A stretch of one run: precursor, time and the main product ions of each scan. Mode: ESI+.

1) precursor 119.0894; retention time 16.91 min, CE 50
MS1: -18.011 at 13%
43.2215, 895; 70.1902, 999; 73.0840, 800; 78.4842, 965; 116.1108, 840

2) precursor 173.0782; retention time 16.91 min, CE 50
49.7075, 817; 58.0011, 773; 59.7056, 999; 102.0491, 858; 142.7630, 834

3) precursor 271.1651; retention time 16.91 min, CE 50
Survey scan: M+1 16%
159.1875, 221; 194.0546, 229; 228.4171, 999; 253.3416, 212; 259.2063, 207

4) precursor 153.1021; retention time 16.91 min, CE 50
42.2914, 999; 107.6451, 878; 114.7248, 809; 140.1154, 917; 143.6395, 857

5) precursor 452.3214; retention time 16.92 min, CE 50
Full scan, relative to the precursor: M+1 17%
52.0929, 467; 80.0479, 532; 162.6946, 552; 228.4104, 999; 270.6942, 442; 381.2995, 552

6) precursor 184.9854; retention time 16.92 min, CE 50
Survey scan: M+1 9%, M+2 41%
57.7321, 958; 90.9637, 973; 140.5638, 990; 160.0473, 951; 175.5584, 999

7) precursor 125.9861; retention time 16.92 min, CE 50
46.9392, 999; 81.0444, 869; 116.8759, 978

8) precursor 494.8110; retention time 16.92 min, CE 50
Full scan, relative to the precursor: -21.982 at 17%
57.3270, 223; 62.7307, 208; 77.6771, 195; 79.9977, 223; 121.4319, 188; 228.4057, 999; 228.4357, 427

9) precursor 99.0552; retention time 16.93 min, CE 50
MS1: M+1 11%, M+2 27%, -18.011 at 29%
70.0804, 440; 82.0288, 439; 99.0552, 999

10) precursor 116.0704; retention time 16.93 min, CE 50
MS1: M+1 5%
70.0650, 999; 116.0705, 218

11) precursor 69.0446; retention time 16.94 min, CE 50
41.0387, 120; 51.6800, 105; 69.0447, 999

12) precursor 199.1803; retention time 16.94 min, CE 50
74.0964, 999; 89.7886, 819; 108.2026, 759; 130.1515, 763

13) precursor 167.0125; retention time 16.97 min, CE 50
44.0586, 296; 84.9599, 380; 90.0500, 327; 121.0842, 999; 139.1239, 380

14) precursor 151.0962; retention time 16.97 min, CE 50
55.5008, 996; 58.2776, 972; 82.0141, 999; 114.8107, 982; 125.3871, 906; 133.3114, 903

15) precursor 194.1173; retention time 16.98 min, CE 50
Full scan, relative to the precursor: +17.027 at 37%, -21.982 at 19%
58.0650, 451; 100.0810, 278; 107.0496, 434; 135.0443, 999

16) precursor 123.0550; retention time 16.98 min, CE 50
50.5894, 170; 56.8206, 194; 75.3863, 181; 99.3442, 168; 123.0555, 999

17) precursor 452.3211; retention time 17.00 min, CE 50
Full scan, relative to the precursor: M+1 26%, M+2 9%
59.9136, 728; 89.0597, 946; 150.0033, 702; 155.0704, 999; 184.0778, 732; 210.2092, 706; 214.1671, 699; 216.9420, 823

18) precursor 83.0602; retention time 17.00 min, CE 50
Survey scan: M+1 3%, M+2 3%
42.0338, 192; 83.0603, 999

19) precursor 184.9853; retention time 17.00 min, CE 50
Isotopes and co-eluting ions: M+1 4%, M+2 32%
64.5937, 871; 117.0720, 999

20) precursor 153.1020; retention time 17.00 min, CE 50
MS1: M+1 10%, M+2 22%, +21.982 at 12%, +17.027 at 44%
41.0056, 930; 41.5454, 979; 41.7404, 869; 52.6085, 969; 103.6154, 999; 108.9451, 881; 153.1022, 944

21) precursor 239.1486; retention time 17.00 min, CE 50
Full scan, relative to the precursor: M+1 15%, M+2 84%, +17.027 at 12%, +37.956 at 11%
67.8889, 416; 114.1067, 432; 136.4622, 377; 174.7510, 417; 175.6696, 445; 228.4200, 999

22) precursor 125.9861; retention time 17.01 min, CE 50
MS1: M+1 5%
71.7634, 951; 75.2610, 999; 84.9596, 965; 88.2021, 909

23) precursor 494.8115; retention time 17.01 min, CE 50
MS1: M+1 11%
56.6174, 255; 59.5280, 218; 210.7811, 220; 228.3984, 437; 228.4294, 999; 337.9998, 278

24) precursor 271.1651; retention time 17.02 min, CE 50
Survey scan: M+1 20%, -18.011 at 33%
94.2329, 69; 98.6950, 63; 147.8607, 65; 190.8561, 64; 228.4173, 999

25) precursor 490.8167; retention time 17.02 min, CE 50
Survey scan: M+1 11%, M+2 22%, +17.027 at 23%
71.9484, 108; 84.6247, 95; 90.2652, 89; 162.0628, 120; 228.4177, 999; 390.5785, 123; 410.5487, 108; 457.3593, 107

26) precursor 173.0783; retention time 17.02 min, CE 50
45.5922, 894; 59.0758, 713; 121.5723, 999; 131.1202, 826; 148.9091, 698

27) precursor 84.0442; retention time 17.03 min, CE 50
56.0495, 556; 84.0442, 999

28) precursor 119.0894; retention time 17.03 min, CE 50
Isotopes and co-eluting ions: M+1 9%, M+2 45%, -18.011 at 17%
56.7316, 999; 57.4589, 800; 72.7665, 800

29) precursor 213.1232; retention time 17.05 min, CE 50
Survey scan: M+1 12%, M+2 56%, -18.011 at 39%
125.8804, 999

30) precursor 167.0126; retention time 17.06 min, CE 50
84.9598, 379; 121.0841, 999; 126.1503, 339; 139.1230, 729; 139.9328, 339

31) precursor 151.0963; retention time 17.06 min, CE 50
70.4316, 995; 88.8721, 999; 127.5278, 932

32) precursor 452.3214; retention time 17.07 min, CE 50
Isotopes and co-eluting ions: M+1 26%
76.0981, 175; 89.0596, 229; 94.5955, 203; 103.0068, 149; 228.4168, 999; 420.5268, 186

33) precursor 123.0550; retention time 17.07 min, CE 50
40.8901, 254; 43.3175, 280; 44.3396, 338; 47.8609, 321; 59.6269, 310; 64.3576, 322; 71.7956, 318; 80.0497, 310; 111.8702, 347; 123.0555, 999

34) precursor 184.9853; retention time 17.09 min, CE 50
42.2827, 817; 44.5726, 909; 46.6712, 999; 48.5520, 810; 52.7929, 858; 76.8830, 914; 130.7035, 991

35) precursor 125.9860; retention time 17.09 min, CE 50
41.8921, 830; 45.6476, 869; 49.2199, 872; 49.5007, 835; 57.6981, 906; 65.3210, 999; 69.9123, 921; 71.5524, 981; 84.9594, 893

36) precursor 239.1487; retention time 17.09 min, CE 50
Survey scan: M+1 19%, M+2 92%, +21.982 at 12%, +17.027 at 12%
65.6765, 342; 106.8567, 345; 126.3637, 269; 228.4099, 999

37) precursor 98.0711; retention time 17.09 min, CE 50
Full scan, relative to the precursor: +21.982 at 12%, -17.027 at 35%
65.6347, 434; 98.0713, 999

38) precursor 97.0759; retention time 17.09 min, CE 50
69.0447, 283; 97.0759, 999

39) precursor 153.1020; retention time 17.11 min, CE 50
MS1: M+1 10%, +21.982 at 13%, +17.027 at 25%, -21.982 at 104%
70.8610, 720; 84.9266, 708; 91.2259, 728; 97.0142, 999; 153.1030, 827

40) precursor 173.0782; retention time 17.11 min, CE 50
47.2103, 934; 81.1553, 999; 122.8530, 817

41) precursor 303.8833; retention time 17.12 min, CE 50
58.0649, 348; 91.0541, 999; 190.8749, 42; 212.2367, 190

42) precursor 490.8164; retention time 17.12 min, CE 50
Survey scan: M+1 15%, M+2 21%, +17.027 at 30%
54.3974, 184; 68.2873, 177; 79.5084, 170; 87.1672, 161; 116.1107, 163; 137.3957, 201; 140.4514, 164; 228.4085, 999; 228.4399, 353; 305.4657, 176; 335.4599, 154; 337.6420, 157; 401.1482, 169; 417.3756, 172

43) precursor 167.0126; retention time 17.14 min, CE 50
99.0763, 297; 121.0841, 999

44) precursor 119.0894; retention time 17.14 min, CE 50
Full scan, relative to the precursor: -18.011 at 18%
40.0377, 646; 43.9069, 641; 44.9529, 659; 51.0348, 740; 54.0140, 999; 58.9392, 727; 60.8976, 646; 72.0805, 713; 73.0842, 723; 76.9422, 779; 76.9476, 775; 79.1006, 667; 84.8691, 743; 95.0650, 683; 95.8794, 655; 98.9599, 896; 100.1268, 742; 110.8432, 865

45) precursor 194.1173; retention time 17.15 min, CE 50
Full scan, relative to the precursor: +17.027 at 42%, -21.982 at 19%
58.0650, 317; 107.0491, 533; 135.0443, 999; 138.1115, 235

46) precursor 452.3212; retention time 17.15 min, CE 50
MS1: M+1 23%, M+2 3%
89.0591, 999; 125.0713, 801; 127.0918, 805; 155.0711, 947; 163.1338, 715

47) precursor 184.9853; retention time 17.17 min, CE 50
72.0800, 886; 73.5727, 999; 79.4782, 932; 149.5891, 887

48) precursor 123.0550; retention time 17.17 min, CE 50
42.8936, 243; 57.9407, 233; 72.3098, 276; 80.0494, 318; 123.0553, 999

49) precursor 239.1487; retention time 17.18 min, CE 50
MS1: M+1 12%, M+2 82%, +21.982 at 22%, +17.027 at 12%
55.2909, 255; 111.2443, 266; 113.1878, 307; 118.7273, 303; 132.6808, 302; 228.4214, 999

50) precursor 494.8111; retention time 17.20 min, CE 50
63.9726, 169; 103.0713, 207; 157.7184, 195; 228.4050, 999; 228.4355, 492; 436.2694, 205

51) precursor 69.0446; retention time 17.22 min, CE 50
40.3105, 123; 52.5681, 126; 61.8718, 133; 69.0447, 999

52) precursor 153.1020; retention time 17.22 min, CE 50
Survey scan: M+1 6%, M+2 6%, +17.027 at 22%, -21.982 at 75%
43.5256, 683; 70.6478, 660; 71.2353, 670; 74.9277, 692; 126.1371, 757; 153.1022, 999

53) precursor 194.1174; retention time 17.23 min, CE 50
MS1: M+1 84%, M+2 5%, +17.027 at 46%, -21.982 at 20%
58.0652, 265; 88.1065, 197; 107.0491, 291; 135.0444, 999; 194.1170, 317

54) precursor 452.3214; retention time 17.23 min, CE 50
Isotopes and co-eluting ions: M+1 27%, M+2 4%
67.1919, 263; 89.0597, 376; 125.7354, 228; 208.6554, 215; 228.3988, 415; 228.4302, 999; 301.0781, 230

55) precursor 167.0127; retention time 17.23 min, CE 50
85.2382, 238; 121.0841, 999; 139.1231, 308

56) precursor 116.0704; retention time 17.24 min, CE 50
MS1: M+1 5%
70.0650, 999; 116.0705, 243

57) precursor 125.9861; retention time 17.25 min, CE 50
46.0376, 604; 84.9596, 999; 118.0863, 496

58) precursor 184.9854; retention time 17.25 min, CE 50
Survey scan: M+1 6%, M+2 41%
82.0895, 897; 90.9470, 895; 99.7281, 999; 122.4682, 918; 142.1915, 883; 162.9810, 947

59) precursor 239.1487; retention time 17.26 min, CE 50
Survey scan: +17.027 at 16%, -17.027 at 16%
71.5460, 257; 75.4772, 325; 90.8586, 295; 92.4694, 276; 126.1850, 331; 181.7691, 261; 185.7396, 294; 228.4124, 999

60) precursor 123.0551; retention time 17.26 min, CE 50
68.2882, 240; 78.9825, 199; 80.0495, 230; 123.0551, 999

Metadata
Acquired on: Thermo Orbitrap Exploris 240
Run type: blank
Run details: material: Bacterial cells
Dataset: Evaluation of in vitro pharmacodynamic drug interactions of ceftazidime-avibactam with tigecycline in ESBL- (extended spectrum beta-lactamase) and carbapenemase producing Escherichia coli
